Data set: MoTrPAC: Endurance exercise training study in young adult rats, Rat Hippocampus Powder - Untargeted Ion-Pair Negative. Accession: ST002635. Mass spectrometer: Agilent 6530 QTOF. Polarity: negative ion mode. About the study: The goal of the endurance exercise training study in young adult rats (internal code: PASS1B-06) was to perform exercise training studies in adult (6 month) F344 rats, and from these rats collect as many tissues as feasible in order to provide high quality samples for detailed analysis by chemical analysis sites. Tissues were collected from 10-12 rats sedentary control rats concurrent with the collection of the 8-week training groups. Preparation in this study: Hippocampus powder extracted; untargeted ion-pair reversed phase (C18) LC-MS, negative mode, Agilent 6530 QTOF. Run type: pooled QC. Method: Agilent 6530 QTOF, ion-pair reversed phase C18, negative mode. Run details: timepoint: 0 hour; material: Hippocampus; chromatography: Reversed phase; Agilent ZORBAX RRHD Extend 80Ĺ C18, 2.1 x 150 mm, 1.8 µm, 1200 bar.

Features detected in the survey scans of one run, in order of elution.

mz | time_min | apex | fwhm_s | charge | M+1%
940.011 | 14.44 | 1.3e3 | 17 | - | -
1051.006 | 14.44 | 1.2e3 | 15 | - | -
923.998 | 14.44 | 1.2e3 | 20 | - | -
857.988 | 14.45 | 4.1e3 | 6 | 1 | 30
806.996 | 14.45 | 3.4e3 | 9 | - | -
1176.017 | 14.45 | 2.2e3 | 8 | - | -
1110.014 | 14.45 | 2.2e3 | 15 | - | -
1048.015 | 14.45 | 2.2e3 | 12 | 1 | 81
1194.026 | 14.45 | 2.2e3 | 26 | - | -
1172.014 | 14.45 | 2.2e3 | 12 | - | -
1130.012 | 14.45 | 2.2e3 | 15 | 1 | 66
1162.022 | 14.45 | 2.1e3 | 31 | - | -
1106.019 | 14.45 | 2.1e3 | 18 | - | -
1174.018 | 14.45 | 2.1e3 | 17 | - | -
1074.017 | 14.45 | 2.0e3 | 28 | - | -
1114.012 | 14.45 | 2.0e3 | 15 | - | -
981.996 | 14.45 | 1.9e3 | 18 | - | -
1028.006 | 14.45 | 1.9e3 | 15 | 1 | 87
1141.009 | 14.45 | 1.9e3 | 12 | - | -
387.017 | 14.45 | 1.9e3 | 15 | - | -
1082.015 | 14.45 | 1.9e3 | 19 | - | -
1086.014 | 14.45 | 1.8e3 | 8 | 1 | 80
1163.008 | 14.45 | 1.8e3 | 11 | - | -
1020.006 | 14.45 | 1.8e3 | 12 | - | -
1183.005 | 14.45 | 1.7e3 | 15 | - | -
1081.002 | 14.45 | 1.7e3 | 14 | - | -
1095.003 | 14.45 | 1.6e3 | 18 | - | -
1042.019 | 14.45 | 1.6e3 | 23 | - | -
1012.011 | 14.45 | 1.5e3 | 23 | - | -
1185.018 | 14.45 | 1.5e3 | 15 | - | -
1146.901 | 14.45 | 1.5e3 | 4 | - | -
892.987 | 14.45 | 1.3e3 | 8 | 1 | 79
503.367 | 14.47 | 4.9e3 | 5 | 1 | 25
475.304 | 14.47 | 3.1e3 | 6 | 1 | 35
573.301 | 14.47 | 2.9e3 | 21 | - | -
412.306 | 14.47 | 2.4e3 | 5 | - | -
1186.026 | 14.47 | 2.3e3 | 17 | - | -
1166.028 | 14.47 | 2.2e3 | 19 | - | -
1126.024 | 14.47 | 2.0e3 | 21 | - | -
1114.026 | 14.47 | 2.0e3 | 19 | - | -
1182.020 | 14.47 | 1.9e3 | 18 | - | -
1140.021 | 14.47 | 1.9e3 | 15 | - | -
141.014 | 14.47 | 1.9e3 | 19 | - | -
1134.016 | 14.47 | 1.8e3 | 15 | - | -
1028.023 | 14.47 | 1.8e3 | 37 | - | -
1064.011 | 14.47 | 1.8e3 | 15 | - | -
942.025 | 14.47 | 1.7e3 | 12 | - | -
1002.015 | 14.47 | 1.7e3 | 9 | - | -
1006.006 | 14.47 | 1.6e3 | 19 | 1 | 65
1010.015 | 14.47 | 1.6e3 | 23 | - | -
389.990 | 14.47 | 1.6e3 | 25 | - | -
952.002 | 14.47 | 1.6e3 | 10 | - | -
1139.013 | 14.47 | 1.5e3 | 12 | - | -
1091.016 | 14.47 | 1.5e3 | 12 | - | -
972.004 | 14.47 | 1.4e3 | 14 | - | -
798.989 | 14.47 | 1.4e3 | 6 | - | -
902.003 | 14.47 | 1.3e3 | 10 | - | -
512.295 | 14.49 | 2.2e3 | 15 | - | -
1038.006 | 14.49 | 2.1e3 | 17 | 1 | 59
974.002 | 14.49 | 2.1e3 | 7 | - | -
1128.021 | 14.49 | 2.0e3 | 24 | - | -
1144.016 | 14.49 | 2.0e3 | 9 | 1 | 93
996.714 | 14.49 | 2.0e3 | 13 | - | -
1098.016 | 14.49 | 2.0e3 | 26 | - | -
1092.022 | 14.49 | 1.9e3 | 30 | 1 | 65
1102.017 | 14.49 | 1.8e3 | 17 | - | -
1149.007 | 14.49 | 1.8e3 | 15 | - | -
1008.013 | 14.49 | 1.8e3 | 30 | - | -
469.015 | 14.49 | 1.7e3 | 24 | - | -
542.300 | 14.49 | 1.6e3 | 20 | - | -
1071.005 | 14.49 | 1.4e3 | 13 | - | -
545.268 | 14.49 | 1.3e3 | 19 | - | -
316.912 | 14.49 | 1.3e3 | 12 | - | -
493.326 | 14.49 | 1.3e3 | 20 | - | -
916.001 | 14.49 | 1.2e3 | 15 | - | -
280.154 | 14.49 | 1.2e3 | 14 | - | -
389.299 | 14.50 | 5.7e3 | 26 | 1 | 31
498.281 | 14.50 | 2.2e3 | 15 | - | -
468.269 | 14.50 | 2.2e3 | 12 | - | -
1044.019 | 14.50 | 2.0e3 | 28 | - | -
1120.011 | 14.50 | 2.0e3 | 19 | - | -
1140.008 | 14.50 | 2.0e3 | 11 | - | -
1066.018 | 14.50 | 2.0e3 | 21 | - | -
1156.015 | 14.50 | 1.9e3 | 12 | - | -
1024.012 | 14.50 | 1.9e3 | 21 | - | -
1180.021 | 14.50 | 1.9e3 | 13 | - | -
472.327 | 14.50 | 1.8e3 | 7 | - | -
1072.013 | 14.50 | 1.8e3 | 23 | - | -
969.992 | 14.50 | 1.8e3 | 13 | - | -
1084.015 | 14.50 | 1.7e3 | 16 | 1 | 79
958.005 | 14.50 | 1.6e3 | 15 | - | -
1133.014 | 14.50 | 1.5e3 | 16 | - | -
918.001 | 14.50 | 1.3e3 | 25 | - | -
926.001 | 14.50 | 1.2e3 | 18 | - | -
528.461 | 14.50 | 1.2e3 | 7 | - | -
130.940 | 14.52 | 3.9e3 | 25 | - | -
205.154 | 14.52 | 3.1e3 | 4 | - | -
1041.995 | 14.52 | 1.8e3 | 10 | 1 | 72
1058.009 | 14.52 | 1.8e3 | 18 | - | -
1119.018 | 14.52 | 1.7e3 | 16 | 1 | 105
1060.006 | 14.52 | 1.6e3 | 10 | - | -
998.011 | 14.52 | 1.5e3 | 17 | - | -
730.599 | 14.52 | 1.4e3 | 6 | - | -
960.004 | 14.52 | 1.2e3 | 10 | - | -
978.000 | 14.52 | 1.2e3 | 8 | - | -
1154.019 | 14.54 | 2.1e3 | 12 | - | -
1080.010 | 14.54 | 1.9e3 | 14 | - | -
1192.024 | 14.54 | 1.7e3 | 18 | - | -
1166.668 | 14.54 | 1.5e3 | 13 | - | -
976.009 | 14.54 | 1.4e3 | 8 | - | -
709.258 | 14.54 | 1.4e3 | 5 | 1 | 61
1117.003 | 14.54 | 1.3e3 | 7 | - | -
1065.617 | 14.54 | 1.2e3 | 7 | - | -
887.997 | 14.55 | 1.2e3 | 12 | - | -
1156.642 | 14.57 | 5.2e3 | 9 | 1 | 65
544.267 | 14.57 | 3.6e3 | 26 | - | -
1112.616 | 14.57 | 3.3e3 | 9 | 1 | 64
1197.691 | 14.57 | 3.1e3 | 9 | 1 | 65
1153.668 | 14.57 | 2.7e3 | 9 | 1 | 58
1081.691 | 14.57 | 1.6e3 | 13 | - | -
822.593 | 14.57 | 1.6e3 | 7 | - | -
996.019 | 14.57 | 1.6e3 | 10 | - | -
1032.010 | 14.57 | 1.5e3 | 5 | - | -
1109.643 | 14.57 | 1.5e3 | 9 | 1 | 79
587.324 | 14.57 | 1.2e3 | 18 | - | -
1068.592 | 14.59 | 2.4e3 | 8 | 1 | 68
727.574 | 14.59 | 1.4e3 | 12 | - | -
540.278 | 14.59 | 1.3e3 | 7 | - | -
1103.020 | 14.59 | 1.3e3 | 8 | - | -
505.340 | 14.60 | 2.4e3 | 9 | - | -
1122.040 | 14.60 | 2.0e3 | 7 | - | -
1073.032 | 14.60 | 1.6e3 | 8 | - | -
1050.024 | 14.60 | 1.4e3 | 11 | - | -
1139.032 | 14.60 | 1.3e3 | 12 | - | -
1192.050 | 14.60 | 1.3e3 | 14 | - | -
1187.033 | 14.60 | 1.2e3 | 10 | - | -
732.295 | 14.60 | 1.2e3 | 7 | - | -
1129.035 | 14.60 | 1.2e3 | 11 | - | -
279.157 | 14.62 | 4.0e3 | 6 | - | -
327.190 | 14.62 | 3.7e3 | 8 | - | -
990.973 | 14.62 | 2.9e3 | 5 | - | -
543.356 | 14.62 | 1.8e3 | 7 | - | -
1024.566 | 14.62 | 1.6e3 | 13 | 1 | 73
986.001 | 14.62 | 1.2e3 | 16 | - | -
1024.028 | 14.64 | 1.2e3 | 7 | 1 | 67
571.285 | 14.64 | 1.2e3 | 8 | - | -
496.298 | 14.65 | 5.5e3 | 15 | - | -
900.051 | 14.65 | 4.7e3 | 5 | - | -
572.312 | 14.65 | 4.1e3 | 11 | - | -
470.262 | 14.65 | 2.9e3 | 10 | - | -
745.469 | 14.65 | 2.8e3 | 8 | - | -
985.235 | 14.65 | 2.4e3 | 8 | - | -
632.278 | 14.65 | 1.8e3 | 19 | - | -
1146.036 | 14.65 | 1.6e3 | 9 | - | -
491.321 | 14.65 | 1.6e3 | 15 | - | -
1155.188 | 14.65 | 1.5e3 | 7 | - | -
1186.050 | 14.65 | 1.5e3 | 11 | - | -
1026.028 | 14.65 | 1.5e3 | 8 | - | -
390.311 | 14.65 | 1.4e3 | 10 | - | -
1136.038 | 14.65 | 1.4e3 | 10 | - | -
390.000 | 14.65 | 1.3e3 | 10 | - | -
527.325 | 14.65 | 1.2e3 | 8 | - | -
645.325 | 14.67 | 5.8e3 | 7 | 1 | 49
623.344 | 14.67 | 5.4e3 | 8 | 1 | 58
353.200 | 14.67 | 4.6e3 | 5 | - | -
821.034 | 14.67 | 4.5e3 | 9 | 1 | 28
815.281 | 14.67 | 4.1e3 | 8 | - | -
730.302 | 14.67 | 3.9e3 | 8 | 1 | 37
475.175 | 14.67 | 2.8e3 | 9 | - | -
880.442 | 14.67 | 2.8e3 | 8 | 1 | 59
478.150 | 14.67 | 2.5e3 | 8 | - | -
586.328 | 14.67 | 2.4e3 | 11 | - | -
501.344 | 14.67 | 2.3e3 | 5 | - | -
741.809 | 14.67 | 2.2e3 | 10 | - | -
374.164 | 14.67 | 2.1e3 | 7 | - | -
822.609 | 14.67 | 2.1e3 | 11 | 1 | 74
1160.945 | 14.67 | 2.0e3 | 9 | - | -
314.166 | 14.67 | 1.8e3 | 7 | - | -
303.165 | 14.67 | 1.5e3 | 7 | - | -
1170.035 | 14.67 | 1.5e3 | 6 | 1 | 65
512.315 | 14.67 | 1.2e3 | 10 | - | -
736.056 | 14.69 | 4.8e3 | 9 | - | -
199.170 | 14.69 | 4.4e3 | 5 | - | -
734.412 | 14.69 | 3.9e3 | 5 | - | -
902.425 | 14.69 | 2.9e3 | 5 | 1 | 50
506.204 | 14.69 | 2.9e3 | 5 | - | -
363.180 | 14.69 | 2.1e3 | 8 | - | -
656.831 | 14.69 | 2.1e3 | 10 | - | -
955.455 | 14.69 | 1.6e3 | 9 | - | -
284.147 | 14.69 | 1.6e3 | 6 | - | -
1112.034 | 14.69 | 1.4e3 | 10 | 1 | 81
1090.033 | 14.69 | 1.2e3 | 10 | 1 | 108
578.373 | 14.69 | 1.2e3 | 8 | - | -
931.465 | 14.72 | 4.4e3 | 7 | 1 | 47
397.227 | 14.72 | 3.3e3 | 6 | - | -
475.332 | 14.72 | 2.1e3 | 8 | - | -
526.313 | 14.72 | 1.9e3 | 6 | - | -
554.302 | 14.72 | 1.6e3 | 10 | - | -
571.853 | 14.72 | 1.6e3 | 11 | - | -
401.899 | 14.72 | 1.4e3 | 7 | - | -
